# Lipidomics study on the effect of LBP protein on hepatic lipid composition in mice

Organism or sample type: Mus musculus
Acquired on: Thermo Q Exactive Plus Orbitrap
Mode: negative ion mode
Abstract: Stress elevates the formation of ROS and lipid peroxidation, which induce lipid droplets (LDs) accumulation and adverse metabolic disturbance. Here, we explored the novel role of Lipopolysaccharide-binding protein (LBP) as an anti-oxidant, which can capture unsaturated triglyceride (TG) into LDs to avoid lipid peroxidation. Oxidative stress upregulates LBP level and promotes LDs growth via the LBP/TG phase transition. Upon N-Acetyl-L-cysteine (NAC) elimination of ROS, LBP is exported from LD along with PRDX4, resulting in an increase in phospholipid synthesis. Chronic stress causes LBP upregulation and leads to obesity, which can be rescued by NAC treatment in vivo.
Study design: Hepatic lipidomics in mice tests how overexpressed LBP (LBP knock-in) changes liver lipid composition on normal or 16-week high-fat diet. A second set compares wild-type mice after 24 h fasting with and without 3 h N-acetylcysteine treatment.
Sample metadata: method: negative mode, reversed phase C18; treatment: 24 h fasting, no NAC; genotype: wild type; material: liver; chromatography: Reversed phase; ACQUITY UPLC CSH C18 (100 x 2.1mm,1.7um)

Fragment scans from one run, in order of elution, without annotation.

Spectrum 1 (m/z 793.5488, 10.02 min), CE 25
strong (>30%): 793.547 733.560 332.268 331.264 329.239 328.237 284.272 283.269
medium (5-30%): 281.249 269.249

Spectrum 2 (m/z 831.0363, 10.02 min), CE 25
strong (>30%): 770.571 283.264 279.233
medium (5-30%): 771.574 284.268 280.236
weak (<5%): 508.341

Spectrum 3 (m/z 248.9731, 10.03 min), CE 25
strong (>30%): 248.973
weak (<5%): 249.150 249.036

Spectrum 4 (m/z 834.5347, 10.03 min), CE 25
strong (>30%): 774.583 747.499 419.257 283.265 281.239 280.236 279.233
medium (5-30%): 284.268 282.242 152.995

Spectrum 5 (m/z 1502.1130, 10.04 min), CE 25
strong (>30%): 716.524 281.248 255.233
medium (5-30%): 452.279

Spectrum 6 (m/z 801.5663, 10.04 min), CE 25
strong (>30%): 801.565 307.264 283.264
medium (5-30%): 741.598 152.995
weak (<5%): 511.304 89.062

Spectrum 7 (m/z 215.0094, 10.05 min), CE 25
strong (>30%): 215.009
weak (<5%): 215.128 215.058 215.048 214.960

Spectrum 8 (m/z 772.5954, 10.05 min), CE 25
strong (>30%): 726.590 564.537 284.267 283.264 281.239 280.236 279.233
medium (5-30%): 285.271 101.023 89.023

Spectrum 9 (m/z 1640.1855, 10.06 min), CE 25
strong (>30%): 795.575 794.568 771.577 770.568 304.236 303.233 283.264 279.233
medium (5-30%): 301.208 280.235

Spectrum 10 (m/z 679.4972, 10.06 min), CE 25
strong (>30%): 658.573 656.854 567.463 301.213 279.231 253.218 156.940 84.121

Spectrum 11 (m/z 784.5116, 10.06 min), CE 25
strong (>30%): 716.524 281.248 255.233
medium (5-30%): 452.279
weak (<5%): 442.520 349.274 228.946 140.011

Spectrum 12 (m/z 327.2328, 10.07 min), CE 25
strong (>30%): 327.230 283.245
medium (5-30%): 277.236 252.317 191.825 75.008

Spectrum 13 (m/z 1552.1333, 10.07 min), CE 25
strong (>30%): 767.543 766.540 304.236 303.233 283.264
medium (5-30%): 480.310 284.268 259.243
weak (<5%): 481.313 140.011

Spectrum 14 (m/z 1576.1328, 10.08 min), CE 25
strong (>30%): 767.544 766.540 304.237 303.233 283.266
medium (5-30%): 791.544 790.537 480.310 327.233 284.270

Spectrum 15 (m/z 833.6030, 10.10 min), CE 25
strong (>30%): 773.580 281.239 280.236 279.233
medium (5-30%): 772.576 771.573 285.271 284.268 283.264 282.241

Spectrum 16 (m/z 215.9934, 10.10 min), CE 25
strong (>30%): 215.993
weak (<5%): 144.008

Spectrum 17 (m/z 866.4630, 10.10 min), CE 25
strong (>30%): 866.465 806.421
medium (5-30%): 848.457 546.229 303.233 301.241 283.264 196.895 179.891 152.995

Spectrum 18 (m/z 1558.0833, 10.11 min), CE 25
strong (>30%): 790.540 766.541 327.232 303.233 283.266
medium (5-30%): 768.548 767.541 480.310 304.236 284.268

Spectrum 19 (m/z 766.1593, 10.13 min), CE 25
strong (>30%): 303.233 283.264
medium (5-30%): 480.310 259.243

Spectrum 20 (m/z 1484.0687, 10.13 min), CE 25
strong (>30%): 766.539 716.523 303.233 283.264 281.249
medium (5-30%): 480.310 301.236 259.242 255.232 253.217

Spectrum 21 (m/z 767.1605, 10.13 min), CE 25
strong (>30%): 304.236 303.233 283.264
medium (5-30%): 481.313 480.310 284.267 259.243 140.011
weak (<5%): 260.246 196.037

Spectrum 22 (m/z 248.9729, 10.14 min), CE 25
strong (>30%): 248.973
weak (<5%): 249.150 249.035

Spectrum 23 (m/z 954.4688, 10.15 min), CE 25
strong (>30%): 622.244 550.196 530.228 529.228 301.231
medium (5-30%): 862.451 549.194 457.530 431.717 308.971

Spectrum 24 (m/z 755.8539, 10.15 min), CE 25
strong (>30%): 328.703 301.239 144.903 139.552 136.257 104.534 98.277 92.595 76.704 76.514

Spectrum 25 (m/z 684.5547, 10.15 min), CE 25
strong (>30%): 638.555 301.224
medium (5-30%): 609.749 555.417 382.312 237.223 106.888

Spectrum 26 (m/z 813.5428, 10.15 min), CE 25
strong (>30%): 767.541 726.515 419.253 304.237 303.232 284.267 283.264
medium (5-30%): 305.248 144.903 91.030

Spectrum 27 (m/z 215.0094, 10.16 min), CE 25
strong (>30%): 215.009
weak (<5%): 215.128 215.058 215.048 214.961

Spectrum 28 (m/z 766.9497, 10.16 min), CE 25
strong (>30%): 303.233 283.264
medium (5-30%): 480.310 304.236 259.243
weak (<5%): 140.011

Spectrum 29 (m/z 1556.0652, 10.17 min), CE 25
strong (>30%): 766.540 303.233 283.265
medium (5-30%): 480.311
weak (<5%): 1556.060 767.542 304.237 259.244 196.038 140.011

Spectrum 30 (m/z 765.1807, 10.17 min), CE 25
strong (>30%): 304.237 303.232 301.208 281.248 256.235 255.232
medium (5-30%): 301.242 234.261 200.137

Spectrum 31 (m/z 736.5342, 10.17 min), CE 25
strong (>30%): 736.530 303.233
medium (5-30%): 450.299 301.225 259.243
weak (<5%): 432.285

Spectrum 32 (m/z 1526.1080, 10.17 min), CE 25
strong (>30%): 766.538 303.233 283.264
medium (5-30%): 768.543 767.539 480.311 304.237 284.267 259.244
weak (<5%): 463.646

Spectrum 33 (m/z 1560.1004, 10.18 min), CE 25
strong (>30%): 793.558 792.555 767.542 766.539 329.248 303.233 283.264
medium (5-30%): 330.252 304.236 284.267

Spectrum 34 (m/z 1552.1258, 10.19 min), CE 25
strong (>30%): 766.539 303.233 283.264
medium (5-30%): 480.309 259.243

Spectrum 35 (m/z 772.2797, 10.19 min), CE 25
strong (>30%): 284.268 281.240 280.236 279.232
medium (5-30%): 726.591 301.242 301.203 285.271 283.265 156.894

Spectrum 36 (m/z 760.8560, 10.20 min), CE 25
strong (>30%): 529.340 327.233 301.220 255.233

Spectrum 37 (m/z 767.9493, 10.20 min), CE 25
strong (>30%): 304.236 303.233 284.268 283.264
medium (5-30%): 481.312 480.310 305.239 260.246 259.243 140.011

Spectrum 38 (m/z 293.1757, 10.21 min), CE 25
strong (>30%): 293.178 236.105 221.154
medium (5-30%): 249.186 220.146 193.159

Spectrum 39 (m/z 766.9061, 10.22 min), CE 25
strong (>30%): 303.233 283.264
medium (5-30%): 480.310 304.236 259.243
weak (<5%): 284.268 196.037 140.011

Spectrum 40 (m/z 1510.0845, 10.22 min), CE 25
strong (>30%): 766.540 742.539 307.265 303.233 283.264 281.249
medium (5-30%): 480.309 259.244 255.232
weak (<5%): 140.010

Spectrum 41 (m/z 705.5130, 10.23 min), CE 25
strong (>30%): 279.233
medium (5-30%): 301.235 280.238 279.266
weak (<5%): 469.294 397.276 198.950 184.816 117.036

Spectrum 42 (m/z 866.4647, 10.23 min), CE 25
strong (>30%): 866.463 806.606 806.420 331.264
medium (5-30%): 848.454 546.230 303.233 283.264 196.894 141.959

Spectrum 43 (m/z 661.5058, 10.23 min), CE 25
strong (>30%): 615.556 301.230
medium (5-30%): 583.755 361.335

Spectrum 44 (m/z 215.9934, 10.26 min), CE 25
strong (>30%): 215.993
weak (<5%): 144.008

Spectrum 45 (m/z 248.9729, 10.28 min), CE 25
strong (>30%): 248.973
weak (<5%): 249.150 249.034 248.911

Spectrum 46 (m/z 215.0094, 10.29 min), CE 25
strong (>30%): 215.009
weak (<5%): 215.127 214.960

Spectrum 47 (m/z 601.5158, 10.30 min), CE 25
strong (>30%): 301.242 301.199 144.911
medium (5-30%): 442.365 105.109

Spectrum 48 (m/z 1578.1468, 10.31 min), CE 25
strong (>30%): 766.539 303.233 283.264
medium (5-30%): 742.540 480.309 279.233
weak (<5%): 259.243 140.011 85.170

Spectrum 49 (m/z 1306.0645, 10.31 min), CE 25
strong (>30%): 766.541 303.233 283.266
medium (5-30%): 408.810 408.292 209.095

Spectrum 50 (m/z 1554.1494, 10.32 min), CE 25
strong (>30%): 742.540 283.264 279.233
medium (5-30%): 480.310

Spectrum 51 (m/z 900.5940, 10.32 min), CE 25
strong (>30%): 900.597 768.554 305.249 283.265
medium (5-30%): 480.311 152.995
weak (<5%): 810.568 419.257 301.238 301.201

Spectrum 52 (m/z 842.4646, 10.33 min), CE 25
strong (>30%): 842.464 782.626 782.421
medium (5-30%): 824.454 774.545 327.233 283.270 279.233 196.895 141.959

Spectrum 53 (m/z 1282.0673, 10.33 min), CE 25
strong (>30%): 742.539 279.233
medium (5-30%): 1233.373 694.459 301.235 301.200 283.264
weak (<5%): 309.833 263.297 229.801

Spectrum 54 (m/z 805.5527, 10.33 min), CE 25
strong (>30%): 805.559 745.560 328.236 327.233 298.283 297.280 284.246 283.243 282.252 281.248

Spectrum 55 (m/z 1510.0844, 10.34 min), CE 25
strong (>30%): 766.540 742.540 303.233 283.264 279.233
medium (5-30%): 480.309 259.243
weak (<5%): 743.540 280.238 140.011

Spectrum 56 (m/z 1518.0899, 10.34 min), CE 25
strong (>30%): 774.545 742.541 331.264 327.232 283.270 279.233
medium (5-30%): 766.540 750.547 464.314 303.233

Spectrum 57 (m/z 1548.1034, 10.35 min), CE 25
strong (>30%): 804.557 742.538 327.233 297.280 279.233
medium (5-30%): 494.327 303.233 301.212 283.269 283.237

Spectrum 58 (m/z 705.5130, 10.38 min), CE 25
strong (>30%): 279.233 256.236 255.233
medium (5-30%): 543.773 449.319 435.523 371.966 352.018 301.242 301.202

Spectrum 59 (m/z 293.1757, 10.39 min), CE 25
strong (>30%): 293.178 236.105 221.154
medium (5-30%): 249.186 220.146 193.159

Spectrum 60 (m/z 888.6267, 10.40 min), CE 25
strong (>30%): 888.625
weak (<5%): 327.235 301.234 279.237 222.152 143.908

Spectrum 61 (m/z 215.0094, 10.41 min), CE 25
strong (>30%): 215.009
weak (<5%): 215.128 214.971 214.960

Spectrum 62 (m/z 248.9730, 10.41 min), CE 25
strong (>30%): 248.973
weak (<5%): 249.150 249.033 248.911

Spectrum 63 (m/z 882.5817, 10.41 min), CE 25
strong (>30%): 882.589 822.601 750.545 359.295 303.233
medium (5-30%): 403.262 331.264 305.248 283.264 255.233

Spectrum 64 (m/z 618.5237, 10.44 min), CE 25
strong (>30%): 618.531 540.333 486.306 301.232 224.148 91.896 77.930

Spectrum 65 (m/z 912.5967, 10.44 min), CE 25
strong (>30%): 912.602 780.553 303.233 297.280
medium (5-30%): 776.557 716.761 331.264 301.213 135.909 112.984

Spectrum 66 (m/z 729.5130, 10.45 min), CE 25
strong (>30%): 327.233 255.233
medium (5-30%): 621.377 538.320 301.240 301.206 283.240 280.236 279.234 117.036

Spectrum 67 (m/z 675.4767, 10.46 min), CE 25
strong (>30%): 596.841 301.230 226.489 94.896 78.670 76.360

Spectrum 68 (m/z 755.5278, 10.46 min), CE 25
strong (>30%): 327.233 281.248
medium (5-30%): 597.667 333.271 301.230 283.239 117.036
weak (<5%): 137.076 99.063 92.994

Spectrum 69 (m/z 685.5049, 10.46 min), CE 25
strong (>30%): 666.992 539.581 301.232 255.234

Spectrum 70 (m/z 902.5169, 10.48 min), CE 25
strong (>30%): 766.540 303.233 283.264
medium (5-30%): 834.523 721.136 480.309 301.240
weak (<5%): 144.895

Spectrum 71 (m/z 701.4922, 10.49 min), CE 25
strong (>30%): 305.317 301.223 281.248 277.123 255.232 140.011 79.048

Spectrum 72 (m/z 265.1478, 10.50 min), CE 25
strong (>30%): 265.148
medium (5-30%): 96.959

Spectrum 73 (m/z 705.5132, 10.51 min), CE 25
strong (>30%): 281.249 279.233 277.218 256.237 255.233
medium (5-30%): 269.248 241.219 231.773 129.963

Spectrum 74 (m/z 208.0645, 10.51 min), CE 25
strong (>30%): 208.064
weak (<5%): 176.858 164.108 79.956

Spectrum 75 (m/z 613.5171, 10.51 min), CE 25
strong (>30%): 481.303 229.258 206.494 185.577 90.689 87.654 87.648 87.617

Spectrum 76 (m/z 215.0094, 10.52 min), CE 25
strong (>30%): 215.009
weak (<5%): 215.127 215.058 215.049

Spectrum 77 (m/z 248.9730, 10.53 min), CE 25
strong (>30%): 248.973
weak (<5%): 112.984

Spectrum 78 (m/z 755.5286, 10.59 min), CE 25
strong (>30%): 327.234 301.244 301.210 283.240 281.250 179.156 156.013

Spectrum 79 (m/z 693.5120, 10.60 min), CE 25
strong (>30%): 301.209 279.235
medium (5-30%): 238.828 95.942 91.885

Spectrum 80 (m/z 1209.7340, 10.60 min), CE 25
strong (>30%): 1209.735 279.233 152.995
medium (5-30%): 719.465 695.467 457.234 433.236 415.226 303.234 78.958

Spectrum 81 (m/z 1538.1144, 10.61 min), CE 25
strong (>30%): 768.555 305.248 283.265
medium (5-30%): 480.310 303.235 301.219
weak (<5%): 306.252 304.237

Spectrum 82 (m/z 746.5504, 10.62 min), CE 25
strong (>30%): 746.551 327.233 283.241
medium (5-30%): 418.311 301.213 282.252 281.247 280.234 255.232 229.196

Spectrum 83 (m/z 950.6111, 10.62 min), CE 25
strong (>30%): 112.985
medium (5-30%): 818.567 327.233 301.210
weak (<5%): 545.793 384.135 210.849 187.798 135.178

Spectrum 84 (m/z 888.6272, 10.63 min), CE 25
strong (>30%): 888.625
medium (5-30%): 752.553 303.233 279.233 96.959
weak (<5%): 756.560 702.406 304.237 301.222 156.998

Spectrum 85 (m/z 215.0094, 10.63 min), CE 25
strong (>30%): 215.009
weak (<5%): 215.128 215.059

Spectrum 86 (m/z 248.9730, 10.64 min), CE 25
strong (>30%): 248.973
weak (<5%): 249.150 249.035

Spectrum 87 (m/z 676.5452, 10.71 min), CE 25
strong (>30%): 255.233
medium (5-30%): 574.260 301.219 227.200 185.103 144.913 119.885

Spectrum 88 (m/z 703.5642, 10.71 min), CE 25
strong (>30%): 474.547 382.002 301.227 282.253 256.237 255.232
medium (5-30%): 308.104 281.251 175.909 151.057

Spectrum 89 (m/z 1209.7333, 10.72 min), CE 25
strong (>30%): 1209.731 433.237 279.232 152.995
medium (5-30%): 855.449 719.465 695.465 415.225 303.232 78.958

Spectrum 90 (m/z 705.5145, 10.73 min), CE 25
strong (>30%): 303.234 301.224 255.233
medium (5-30%): 417.427 279.233

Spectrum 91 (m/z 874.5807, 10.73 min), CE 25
strong (>30%): 112.985
medium (5-30%): 279.233
weak (<5%): 255.232

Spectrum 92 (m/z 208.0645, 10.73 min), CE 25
strong (>30%): 208.064
weak (<5%): 192.177 176.858 164.107

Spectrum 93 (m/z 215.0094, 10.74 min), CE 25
strong (>30%): 215.009
weak (<5%): 215.127 215.058 215.049 214.960

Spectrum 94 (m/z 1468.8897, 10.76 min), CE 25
strong (>30%): 1468.889 306.083
medium (5-30%): 1161.803 958.718 301.235 262.093 158.045 101.023 87.008 75.007

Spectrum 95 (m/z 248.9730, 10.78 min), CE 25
strong (>30%): 248.973
weak (<5%): 249.149 249.033 248.911

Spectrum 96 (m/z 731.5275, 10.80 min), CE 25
strong (>30%): 303.233 282.250 281.249 268.236 255.232
medium (5-30%): 329.248 301.238 301.200 279.234 267.233

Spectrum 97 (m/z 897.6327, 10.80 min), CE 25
strong (>30%): 112.985
medium (5-30%): 769.621
weak (<5%): 301.235

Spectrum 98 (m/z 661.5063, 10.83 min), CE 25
strong (>30%): 329.825 301.238 301.199 197.249 145.133 118.063 110.945

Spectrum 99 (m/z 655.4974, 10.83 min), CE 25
strong (>30%): 301.228 281.248 253.216
medium (5-30%): 609.565 255.233 227.201 168.047 110.935 105.012 96.066

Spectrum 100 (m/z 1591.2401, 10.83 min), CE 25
strong (>30%): 743.608
medium (5-30%): 772.586 281.249
weak (<5%): 769.621 168.042 82.622
